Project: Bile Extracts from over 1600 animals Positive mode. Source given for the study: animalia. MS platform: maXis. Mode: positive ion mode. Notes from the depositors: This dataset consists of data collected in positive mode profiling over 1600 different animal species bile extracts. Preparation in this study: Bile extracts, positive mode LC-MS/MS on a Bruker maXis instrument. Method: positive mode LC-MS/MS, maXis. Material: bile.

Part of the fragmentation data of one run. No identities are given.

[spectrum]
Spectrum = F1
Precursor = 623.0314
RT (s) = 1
#Peak m/z  Relative intensity
287.9481  5
289.9447  5
331.9543  11
333.9490  5
351.9568  9
393.9703  20
395.9644  5
413.9767  12
415.9724  13
455.9844  19
457.9754  5
475.9927  19
477.9882  38
478.9765  5
540.0059  100
541.0053  11
558.0155  31
623.0333  98

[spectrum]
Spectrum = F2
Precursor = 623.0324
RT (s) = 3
#Peak m/z  Relative intensity
287.9482  5
289.9431  7
331.9512  12
351.9615  9
353.9556  4
373.9653  5
393.9700  20
413.9773  13
415.9711  13
455.9864  16
457.9826  5
475.9928  21
477.9860  37
478.9875  5
540.0063  100
541.0082  13
558.0187  34
623.0327  97

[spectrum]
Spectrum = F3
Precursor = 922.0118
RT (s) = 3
#Peak m/z  Relative intensity
187.0629  5
301.1381  10
622.0305  5
644.0109  6
922.0193  100

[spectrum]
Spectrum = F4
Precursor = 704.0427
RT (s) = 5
#Peak m/z  Relative intensity
287.0010  6
327.1180  5
601.9978  16
644.0176  100
644.9861  6
645.0244  10
646.0219  6

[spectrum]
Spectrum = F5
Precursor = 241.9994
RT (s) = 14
#Peak m/z  Relative intensity
137.0002  6
138.9743  6
153.0111  19
154.0129  6
155.0055  7
162.9952  47
163.9945  18
164.9921  17
182.9640  17
190.9904  69
191.9921  32
192.9851  27
193.9858  9
200.9734  6
214.0055  9
218.9845  100
219.9832  50
220.9828  30

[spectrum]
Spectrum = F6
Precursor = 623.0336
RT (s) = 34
#Peak m/z  Relative intensity
125.9934  5
289.9414  7
331.9546  12
351.9591  10
393.9700  24
395.9641  6
413.9756  17
415.9696  13
455.9866  21
457.9823  6
475.9937  23
477.9892  34
478.9893  6
540.0068  100
541.0037  12
558.0186  33
559.0189  5
623.0317  91

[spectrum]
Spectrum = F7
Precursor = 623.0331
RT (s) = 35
#Peak m/z  Relative intensity
287.9440  5
289.9412  9
290.9258  7
331.9543  12
351.9603  8
353.9568  7
393.9706  25
413.9769  13
415.9697  17
455.9871  22
457.9850  8
475.9931  26
477.9903  40
478.9927  5
540.0047  100
541.0010  11
558.0173  32
623.0312  99

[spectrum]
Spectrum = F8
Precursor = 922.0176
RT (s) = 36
#Peak m/z  Relative intensity
155.0578  6
301.1079  7
922.0177  100

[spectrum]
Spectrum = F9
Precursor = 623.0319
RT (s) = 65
#Peak m/z  Relative intensity
289.9425  9
329.9586  5
331.9508  15
351.9576  9
353.9535  5
373.9649  6
393.9704  23
413.9774  15
415.9710  14
455.9883  23
457.9799  9
475.9932  24
477.9909  40
478.9849  6
540.0060  100
541.0079  14
558.0186  34
623.0331  87

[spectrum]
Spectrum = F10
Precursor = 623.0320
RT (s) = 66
#Peak m/z  Relative intensity
287.9466  6
289.9428  7
331.9528  12
351.9566  9
353.9590  6
393.9709  25
395.9668  5
413.9775  14
415.9749  12
455.9854  19
457.9852  6
475.9916  24
477.9880  37
478.9920  5
540.0063  100
541.0132  11
558.0171  31
623.0317  84

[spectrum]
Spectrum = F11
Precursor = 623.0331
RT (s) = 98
#Peak m/z  Relative intensity
287.9455  6
289.9455  6
331.9521  12
351.9594  9
353.9572  5
393.9691  23
395.9664  5
413.9745  15
415.9738  16
455.9875  19
457.9821  6
475.9913  21
477.9867  37
478.9873  6
540.0057  100
541.0092  12
558.0162  34
623.0300  88

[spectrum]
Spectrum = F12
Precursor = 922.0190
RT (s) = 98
#Peak m/z  Relative intensity
243.0713  4
644.0059  4
677.9503  4
922.0153  100

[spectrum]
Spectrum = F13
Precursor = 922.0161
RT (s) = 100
#Peak m/z  Relative intensity
622.0010  5
643.9565  6
643.9935  6
922.0182  100

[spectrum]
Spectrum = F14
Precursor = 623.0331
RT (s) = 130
#Peak m/z  Relative intensity
269.9373  5
287.9493  7
289.9438  8
290.9277  5
331.9537  12
351.9612  11
353.9543  5
393.9717  24
413.9771  14
415.9712  13
455.9868  22
457.9775  6
475.9935  22
477.9881  41
540.0056  100
541.0139  11
558.0185  33
623.0317  85

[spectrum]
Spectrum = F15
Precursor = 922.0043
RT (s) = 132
#Peak m/z  Relative intensity
164.9079  4
271.2072  5
644.0454  4
789.9601  5
922.0162  100

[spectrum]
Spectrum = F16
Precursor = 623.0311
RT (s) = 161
#Peak m/z  Relative intensity
287.9468  5
289.9422  7
329.9560  6
331.9533  15
351.9586  10
353.9550  5
393.9693  23
413.9765  15
415.9725  16
455.9865  22
457.9833  7
475.9953  21
477.9898  35
478.9808  5
540.0065  100
541.0085  12
558.0165  35
623.0305  99

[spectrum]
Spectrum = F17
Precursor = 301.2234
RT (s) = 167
#Peak m/z  Relative intensity
99.0765  7
115.0887  33
116.0747  64
126.1051  6
133.0948  10
158.0951  7
158.1316  22
168.1384  7
170.1582  24
172.1091  41
195.1514  11
203.1001  6
203.1494  58
213.1602  24
214.1456  100
215.1476  11
272.0867  6
301.2207  48

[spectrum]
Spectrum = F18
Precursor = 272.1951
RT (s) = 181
#Peak m/z  Relative intensity
98.0733  6
99.0208  6
107.0677  6
121.1069  6
152.1112  21
154.1150  6
170.1150  10
176.0407  7
193.1234  11
205.0711  7
205.0941  6
210.0700  7
211.1485  14
214.0861  8
240.1754  100
241.1552  9
241.1734  12
272.1947  14

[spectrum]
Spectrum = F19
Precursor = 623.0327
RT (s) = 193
#Peak m/z  Relative intensity
125.9931  5
289.9431  9
290.9308  6
331.9530  16
351.9593  10
353.9542  5
393.9691  27
413.9771  16
415.9707  14
455.9874  24
457.9817  7
475.9919  24
477.9885  35
478.9805  5
540.0063  100
541.0112  12
558.0170  36
623.0312  89

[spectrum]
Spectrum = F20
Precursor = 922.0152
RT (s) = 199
#Peak m/z  Relative intensity
104.0998  7
193.0677  5
256.0933  6
285.1355  8
301.1021  6
319.1265  6
361.1219  6
545.9697  7
581.2513  5
681.2521  5
789.9949  5
922.0197  100

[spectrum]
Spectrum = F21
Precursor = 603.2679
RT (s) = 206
#Peak m/z  Relative intensity
184.0724  4
201.0930  3
227.0596  10
243.0486  5
245.0673  22
263.0797  100
264.0853  13
265.0768  3
281.0899  14
286.0940  8
325.1476  4
366.1408  4
383.1206  25
384.1271  9
413.2353  3
415.1591  54
416.1658  19
417.1485  6

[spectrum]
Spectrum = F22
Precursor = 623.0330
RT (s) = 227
#Peak m/z  Relative intensity
269.9395  4
289.9455  6
290.9291  7
291.9349  5
331.9539  10
351.9563  8
353.9564  5
393.9681  16
413.9741  14
415.9720  14
455.9888  20
475.9918  20
477.9875  36
478.9868  5
540.0045  100
541.0068  11
558.0184  28
623.0306  94

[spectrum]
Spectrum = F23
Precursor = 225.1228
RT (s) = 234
#Peak m/z  Relative intensity
106.0659  2
134.0633  13
138.0346  2
138.0561  11
150.0574  15
152.0711  12
162.0241  9
162.0568  100
163.0568  11
180.0665  9

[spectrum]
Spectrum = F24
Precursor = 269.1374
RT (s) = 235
#Peak m/z  Relative intensity
100.0783  19
142.0859  5
143.0827  5
152.0733  9
159.1225  6
162.0570  35
163.0528  5
180.0547  5
193.9920  16
222.0228  6
227.0748  4
240.0353  5
242.1107  7
251.1856  4
252.1707  4
252.2355  22
254.1476  8
254.2471  100

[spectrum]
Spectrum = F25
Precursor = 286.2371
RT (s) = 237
#Peak m/z  Relative intensity
100.0786  100
101.0791  6
114.0930  4
131.0904  4
141.0615  4
147.1171  4
183.1134  7
186.0609  10
196.0743  7
212.0710  4
224.0780  18
254.1875  6
256.0921  4
258.0739  5
260.0901  25
268.2258  19
269.2173  6
286.2381  44

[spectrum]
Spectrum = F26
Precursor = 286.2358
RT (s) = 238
#Peak m/z  Relative intensity
100.0793  100
133.1064  11
143.0862  14
145.1056  13
155.0825  8
159.1027  8
159.1197  11
161.1021  8
169.1028  7
170.1056  8
187.1144  9
211.1481  21
224.0688  11
260.0908  14
268.2239  17
269.1755  7
270.2361  8
286.2390  19

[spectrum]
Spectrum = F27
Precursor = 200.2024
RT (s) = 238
#Peak m/z  Relative intensity
130.0653  6
143.0775  4
146.0698  3
155.0766  5
174.0542  11
183.0460  3
185.1162  6
200.2008  100

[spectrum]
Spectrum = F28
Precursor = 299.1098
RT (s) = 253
#Peak m/z  Relative intensity
97.0667  33
100.0796  24
102.0968  43
107.0921  36
145.1056  31
163.1272  47
181.0833  31
183.1215  40
184.0740  27
185.1266  40
194.1880  27
213.1568  37
221.1007  25
254.2476  100
265.1853  58
270.1232  25
281.2292  29
282.2324  74

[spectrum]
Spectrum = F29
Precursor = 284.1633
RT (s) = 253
#Peak m/z  Relative intensity
98.9869  54
100.0776  5
125.0005  17
130.0636  4
157.1021  4
160.9802  23
187.1364  3
194.0580  4
205.1469  4
212.0749  6
222.9681  9
226.0879  49
227.0918  14
239.0823  6
256.1276  11
257.1387  5
268.2286  4
284.1626  100

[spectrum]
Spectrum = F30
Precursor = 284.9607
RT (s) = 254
#Peak m/z  Relative intensity
98.9880  100
100.0806  2
116.9971  4
125.0018  19
126.0950  10
160.9783  23
162.9764  5
222.9714  14
224.9642  7
226.0900  9
227.0913  2
256.1362  3

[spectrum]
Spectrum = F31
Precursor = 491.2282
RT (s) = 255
#Peak m/z  Relative intensity
121.1048  7
145.1024  8
159.0894  26
171.1221  9
187.0858  25
197.1346  13
201.1042  33
202.1046  7
209.1355  9
224.9691  7
229.1016  8
251.1781  11
253.1978  8
263.1058  26
263.1379  100
264.1426  10
287.1877  10
395.2960  9

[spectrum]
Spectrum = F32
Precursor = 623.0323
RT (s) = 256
#Peak m/z  Relative intensity
269.9391  5
289.9466  7
290.9283  5
331.9530  10
351.9615  8
393.9700  21
413.9756  12
415.9713  14
455.9868  19
457.9845  6
475.9905  21
477.9893  34
478.9845  7
540.0057  100
541.0071  13
558.0161  32
559.0242  5
623.0317  98

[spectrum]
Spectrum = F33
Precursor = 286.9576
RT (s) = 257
#Peak m/z  Relative intensity
98.9879  100
100.0831  5
117.0006  4
125.0027  23
126.0930  10
143.0870  4
160.9773  21
162.9763  17
184.0724  4
197.1332  4
197.1702  7
222.9689  10
224.9658  9
253.1967  11
260.0936  5
268.2257  5
271.1980  4
285.1730  5

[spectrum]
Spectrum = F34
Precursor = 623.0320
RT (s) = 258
#Peak m/z  Relative intensity
287.9474  5
289.9426  6
331.9542  10
351.9602  10
353.9596  5
391.9757  5
393.9689  19
413.9768  12
415.9716  17
455.9881  20
457.9812  9
475.9932  24
477.9895  38
478.9864  5
540.0054  98
541.0112  14
558.0151  35
623.0320  100

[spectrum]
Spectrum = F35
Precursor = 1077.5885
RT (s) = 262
#Peak m/z  Relative intensity
379.2924  10
397.3090  45
398.3102  14
413.3029  13
415.3194  85
416.3223  25
431.3132  22
433.3295  100
434.3329  33
449.3233  13
451.3419  20
468.3664  22
473.3221  38
477.2678  12
495.2766  32
513.2868  35
531.2938  14
553.2797  11

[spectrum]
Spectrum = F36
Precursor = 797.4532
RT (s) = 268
#Peak m/z  Relative intensity
381.3121  5
397.3107  6
399.3237  88
400.3266  26
401.3308  4
415.3206  9
417.3339  100
418.3365  29
419.3419  4
435.3441  5
479.2814  37
480.2857  11
497.2917  53
498.2952  15
499.2939  4
515.3026  10
533.3137  12
534.3168  3

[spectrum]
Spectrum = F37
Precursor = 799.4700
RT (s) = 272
#Peak m/z  Relative intensity
381.3134  6
397.3087  4
399.3241  89
400.3276  28
415.3194  6
417.3343  100
418.3385  30
419.3405  5
435.3442  4
461.2704  5
479.2803  43
480.2845  13
481.2805  4
497.2910  62
498.2950  18
499.2923  7
515.3018  8
533.3127  12

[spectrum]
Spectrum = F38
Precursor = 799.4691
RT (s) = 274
#Peak m/z  Relative intensity
381.3146  7
399.3235  91
400.3275  28
401.3315  4
415.3188  4
417.3342  100
418.3372  28
419.3383  5
435.3441  4
461.2717  5
479.2809  42
480.2843  13
481.2820  4
497.2915  61
498.2946  18
499.2916  5
515.3018  8
533.3127  10

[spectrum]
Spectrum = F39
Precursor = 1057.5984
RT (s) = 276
#Peak m/z  Relative intensity
269.1875  6
381.3127  13
397.3110  5
399.3239  84
400.3289  27
415.3181  6
417.3349  100
418.3383  26
419.3405  5
427.3223  5
461.2694  16
479.2809  57
480.2842  15
481.2829  5
489.2615  12
497.2912  64
498.2963  18
499.2864  6

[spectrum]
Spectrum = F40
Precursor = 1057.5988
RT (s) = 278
#Peak m/z  Relative intensity
269.1893  6
381.3130  13
382.3206  5
399.3238  98
400.3268  26
409.3078  5
417.3333  100
418.3389  27
419.3395  5
427.3152  5
461.2706  15
479.2819  50
480.2819  12
481.2850  5
489.2678  11
497.2899  66
498.2946  17
499.2940  7

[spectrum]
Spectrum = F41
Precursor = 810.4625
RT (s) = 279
#Peak m/z  Relative intensity
399.3246  90
400.3261  32
417.3332  100
418.3405  31
419.3448  7
457.3309  43
458.3313  12
470.3868  7
475.3381  78
476.3441  20
479.2805  46
480.2863  14
497.2917  54
498.2935  20
515.3035  10
533.3084  10
555.2949  61
556.2947  22

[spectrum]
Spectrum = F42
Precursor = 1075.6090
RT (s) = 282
#Peak m/z  Relative intensity
399.3245  30
400.3290  9
417.3336  63
418.3393  20
429.3351  15
475.3405  12
479.2816  37
480.2836  12
491.2844  9
497.2911  100
498.2967  30
499.2964  11
509.2937  10
515.3029  13
533.3123  29
534.3159  9
555.2961  29
1007.6551  11

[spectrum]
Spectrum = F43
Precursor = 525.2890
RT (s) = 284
#Peak m/z  Relative intensity
121.0666  6
121.1044  3
123.1196  19
147.1201  3
161.0983  3
175.1145  5
211.1489  4
225.1661  3
227.1483  4
251.1778  6
267.1754  8
269.1885  12
321.2218  4
391.2968  6
489.2683  3
522.4161  4
523.2867  100
525.2944  7

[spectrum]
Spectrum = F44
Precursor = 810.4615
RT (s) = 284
#Peak m/z  Relative intensity
399.3237  100
400.3286  30
417.3355  81
418.3433  29
457.3307  32
458.3364  12
470.3818  7
475.3379  88
476.3387  17
479.2834  54
480.2850  16
481.2749  7
497.2931  53
498.2876  18
504.3166  8
533.3016  9
555.2970  46
556.3004  18

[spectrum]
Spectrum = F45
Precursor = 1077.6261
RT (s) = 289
#Peak m/z  Relative intensity
381.3105  9
399.3241  82
400.3279  23
411.3240  26
413.3416  14
417.3352  100
418.3384  27
429.3366  45
430.3395  14
431.3487  24
479.2808  49
480.2828  14
491.2795  10
497.2916  61
498.2925  18
509.2925  23
511.3072  9
533.3134  11

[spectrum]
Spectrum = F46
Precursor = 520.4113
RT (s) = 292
#Peak m/z  Relative intensity
126.0236  3
147.1179  3
213.1671  3
253.1961  4
255.2122  3
256.2638  13
281.2234  2
379.2997  4
421.3006  2
421.3279  2
452.3647  2
470.3758  3
486.3637  3
488.3857  72
489.3861  23
490.3851  3
504.3191  6
520.4112  100

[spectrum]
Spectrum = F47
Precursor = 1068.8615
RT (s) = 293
#Peak m/z  Relative intensity
256.2631  100
257.2660  17
399.3255  13
400.3279  4
417.3346  13
418.3398  5
479.2823  6
497.2902  7
498.2910  2

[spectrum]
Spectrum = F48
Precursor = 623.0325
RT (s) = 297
#Peak m/z  Relative intensity
256.2630  100
257.2674  15
289.9432  7
290.9244  5
331.9532  12
351.9580  6
393.9687  19
413.9784  14
415.9715  12
455.9844  19
457.9850  7
475.9946  22
477.9895  35
478.9841  5
540.0056  86
541.0076  10
558.0167  33
623.0329  97

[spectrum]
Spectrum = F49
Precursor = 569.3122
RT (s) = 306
#Peak m/z  Relative intensity
104.1099  5
124.9994  3
184.0745  42
256.2642  26
257.2647  4
413.3382  3
433.2825  4
453.3367  16
454.3356  7
470.3365  3
471.3420  39
472.3484  15
487.3390  6
489.3516  100
490.3570  31
491.3596  5
519.2703  3
567.3079  5

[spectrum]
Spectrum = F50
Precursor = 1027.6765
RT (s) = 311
#Peak m/z  Relative intensity
379.2981  43
380.3015  16
397.3100  100
398.3160  31
409.3442  32
413.3046  53
415.3141  23
427.3574  84
428.3581  28
431.3126  55
432.3200  19
445.3649  47
477.2628  53
478.2720  21
479.2834  16
489.3019  33
507.3143  38
525.3242  32

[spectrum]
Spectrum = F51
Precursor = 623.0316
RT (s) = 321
#Peak m/z  Relative intensity
289.9420  5
329.9554  5
331.9544  13
351.9605  10
353.9549  5
373.9634  5
393.9694  21
395.9664  4
413.9762  13
415.9731  13
455.9867  18
457.9828  7
475.9928  21
477.9877  38
540.0064  100
541.0072  11
558.0158  32
623.0323  95

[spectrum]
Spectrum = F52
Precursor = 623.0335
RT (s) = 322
#Peak m/z  Relative intensity
287.9479  5
289.9425  6
331.9538  12
351.9599  11
353.9556  5
393.9701  22
413.9769  14
415.9713  16
455.9864  20
457.9835  6
475.9934  24
477.9893  40
478.9871  5
540.0063  100
541.0074  13
558.0156  34
559.0203  5
623.0317  95

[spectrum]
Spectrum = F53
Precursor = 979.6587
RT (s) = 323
#Peak m/z  Relative intensity
287.1961  7
383.3279  10
391.2952  5
393.3157  23
401.3384  21
402.3488  6
409.3109  10
411.3240  27
412.3257  7
427.3239  11
428.3212  8
429.3343  22
463.2849  91
464.2890  23
465.2876  6
481.2961  100
482.3027  24
483.2953  7

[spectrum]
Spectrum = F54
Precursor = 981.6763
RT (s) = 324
#Peak m/z  Relative intensity
383.3267  11
393.3156  25
394.3098  11
401.3395  33
402.3484  9
411.3262  38
412.3285  12
413.3011  12
427.3251  11
429.3292  29
459.3421  13
463.2868  100
464.2893  24
468.3127  9
469.2977  8
481.2966  95
482.2980  34
483.2969  11

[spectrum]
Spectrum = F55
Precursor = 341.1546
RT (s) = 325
#Peak m/z  Relative intensity
107.0882  9
109.0702  11
133.1056  8
149.1293  7
173.1302  7
175.1550  9
195.0892  8
225.0719  7
239.0777  11
283.0721  100
284.0790  22
285.0879  20
286.1002  8
311.0995  66
312.0804  8
312.1060  18
339.1305  14
341.1527  67

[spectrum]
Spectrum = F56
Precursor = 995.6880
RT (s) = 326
#Peak m/z  Relative intensity
399.3297  10
401.3430  28
407.3322  19
425.3409  38
426.3397  11
427.3228  11
443.3531  26
445.3173  11
454.3937  11
459.3443  23
463.2851  94
464.2922  29
465.2765  12
476.3177  10
479.2879  10
481.2969  100
482.2973  20
483.2924  15

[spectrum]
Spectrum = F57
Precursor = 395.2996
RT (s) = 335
#Peak m/z  Relative intensity
95.0902  33
105.0729  25
107.0869  32
141.0951  25
145.1020  43
147.1168  27
159.1187  46
171.1177  38
173.1366  34
187.1494  30
199.1481  28
201.1649  27
211.1499  26
213.1646  44
239.1790  29
253.1963  100
254.2016  50
255.2119  36

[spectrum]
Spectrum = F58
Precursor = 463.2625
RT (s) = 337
#Peak m/z  Relative intensity
119.0882  3
145.1048  4
147.1199  3
159.1163  4
197.1342  4
199.1480  4
251.1813  4
253.1928  5
271.2014  3
395.2952  4
407.1958  6
407.2662  3
407.3014  3
425.3351  3
435.1463  3
435.2269  34
436.2329  11
463.2595  100

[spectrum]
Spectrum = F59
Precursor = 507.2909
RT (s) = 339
#Peak m/z  Relative intensity
107.0914  7
119.0890  12
123.1190  15
131.0894  8
143.0885  9
145.1053  8
147.1196  7
173.1364  8
184.0730  8
211.1430  9
253.1951  9
256.2642  12
267.1751  16
407.3201  7
461.2058  7
504.3304  8
505.2917  7
507.2895  100

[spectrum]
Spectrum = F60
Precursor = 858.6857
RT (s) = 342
#Peak m/z  Relative intensity
184.0758  8
367.2426  12
367.2995  93
368.2958  30
385.3090  100
386.3142  27
395.3011  9
397.3087  9
403.3185  9
411.2647  6
413.3110  11
438.3584  24
441.3022  8
443.3113  24
466.3498  7
471.3074  29
472.3147  10
473.3106  6

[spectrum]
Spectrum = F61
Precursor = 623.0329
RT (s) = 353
#Peak m/z  Relative intensity
125.9911  5
269.9402  7
289.9397  6
331.9582  6
351.9610  11
357.1681  5
373.9638  5
393.9714  25
413.9772  9
415.9737  17
455.9857  17
457.9842  5
475.9915  24
477.9888  43
540.0042  100
541.0082  13
558.0190  30
623.0309  87

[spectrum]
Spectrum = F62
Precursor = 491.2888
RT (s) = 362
#Peak m/z  Relative intensity
123.1194  2
180.0879  6
184.0756  3
251.1804  1
463.1144  1
463.2566  59
464.2602  20
465.2591  2
491.2871  100

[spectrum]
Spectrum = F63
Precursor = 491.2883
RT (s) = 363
#Peak m/z  Relative intensity
104.1055  1
105.0724  1
123.0849  1
123.1211  2
159.1236  2
180.0876  13
184.0772  2
251.1790  2
256.2562  1
421.3325  1
439.3280  1
457.3373  1
463.2563  56
464.1826  2
464.2617  20
465.2599  5
489.2942  1
491.2878  100

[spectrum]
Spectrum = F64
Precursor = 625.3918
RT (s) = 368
#Peak m/z  Relative intensity
184.0744  1
351.9576  1
361.2289  1
393.9724  1
413.9805  1
415.9651  1
455.9881  1
475.9924  1
477.9925  1
540.0092  3
541.0105  1
558.0179  1
601.3145  1
622.0289  22
623.0325  7
623.3734  2
625.3904  100

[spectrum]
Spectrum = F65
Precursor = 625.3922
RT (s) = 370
#Peak m/z  Relative intensity
184.0741  3
331.9501  3
355.1551  2
393.9648  4
413.9714  2
415.9736  4
455.9880  4
475.9955  5
477.9909  8
478.9946  2
540.0047  19
541.0121  4
558.0161  5
622.0309  100
623.0298  30
623.3813  3
625.3921  92

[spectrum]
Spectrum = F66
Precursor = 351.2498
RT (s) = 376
#Peak m/z  Relative intensity
107.0436  5
133.0785  5
135.1185  8
145.1045  5
147.1259  6
149.0271  15
156.1081  6
157.0816  6
193.0731  5
200.0457  5
202.1039  5
233.1719  5
318.2083  5
331.2496  5
336.2189  5
349.2017  6
349.2374  24
351.2478  100

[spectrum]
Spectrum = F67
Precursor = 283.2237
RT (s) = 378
#Peak m/z  Relative intensity
98.9899  14
107.0910  17
109.1034  27
119.0915  20
121.0291  17
133.0661  14
136.1236  17
149.0241  88
150.0300  100
151.0328  73
158.1013  12
163.1240  15
169.1046  13
171.1028  12
185.1329  18
189.1697  11
225.1643  12
268.9816  14

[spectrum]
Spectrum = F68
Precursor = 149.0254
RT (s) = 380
#Peak m/z  Relative intensity
96.0175  2
111.0258  4
111.0434  7
115.0072  2
121.0043  14
121.0319  100
122.0324  21
123.0940  2
130.0319  2
149.0248  89

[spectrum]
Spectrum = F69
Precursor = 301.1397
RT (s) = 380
#Peak m/z  Relative intensity
95.0897  8
143.0867  6
147.1195  6
149.0482  5
153.0411  5
160.9976  5
165.0505  7
193.1246  6
239.0898  5
245.0798  7
254.1616  5
255.2197  6
258.2731  10
271.0918  14
272.0891  7
283.1662  6
297.0685  6
301.1380  100

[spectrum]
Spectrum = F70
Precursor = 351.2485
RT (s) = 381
#Peak m/z  Relative intensity
121.0215  5
123.0748  7
145.1083  8
147.1107  5
149.0255  29
155.0807  9
175.0563  7
178.0950  10
184.0876  6
201.0267  6
202.0726  5
227.1139  5
227.1914  13
286.1863  11
306.1463  7
322.3264  6
349.2353  25
351.2511  100

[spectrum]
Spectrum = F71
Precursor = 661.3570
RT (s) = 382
#Peak m/z  Relative intensity
184.0735  7
223.1318  3
267.1252  3
301.1394  4
327.1403  8
335.1220  2
349.2364  10
351.2536  10
352.2543  3
361.1960  6
362.2027  4
381.2621  2
383.0965  3
383.2009  100
384.2085  23
385.1725  3
385.2079  11
461.2703  3

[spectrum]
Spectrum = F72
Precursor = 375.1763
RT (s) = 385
#Peak m/z  Relative intensity
98.0449  3
105.0741  5
108.0908  4
121.1050  4
133.1077  4
135.1254  3
149.0233  14
161.1047  3
184.0643  5
199.1436  3
326.1696  3
340.2054  3
341.1953  4
345.0703  3
353.1872  3
373.1044  3
373.2190  4
375.1767  100

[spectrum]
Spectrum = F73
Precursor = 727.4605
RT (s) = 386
#Peak m/z  Relative intensity
184.0748  4
301.0933  1
319.2236  3
351.2495  2
352.2466  1
353.2614  1
375.1739  8
375.2522  2
376.1744  3
376.2483  1
378.2948  2
395.2544  1
395.2783  1
397.1816  2
399.3207  2
415.2607  1
725.4124  2
727.4619  100

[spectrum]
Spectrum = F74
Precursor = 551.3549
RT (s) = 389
#Peak m/z  Relative intensity
104.1085  1
125.0001  1
127.0382  1
155.0744  1
171.0564  1
184.0748  14
185.0746  2
199.0956  1
215.0914  1
256.2630  2
287.1474  1
301.1386  1
465.2570  1
471.3484  1
483.3478  1
549.3276  1
549.3557  1
551.3552  100
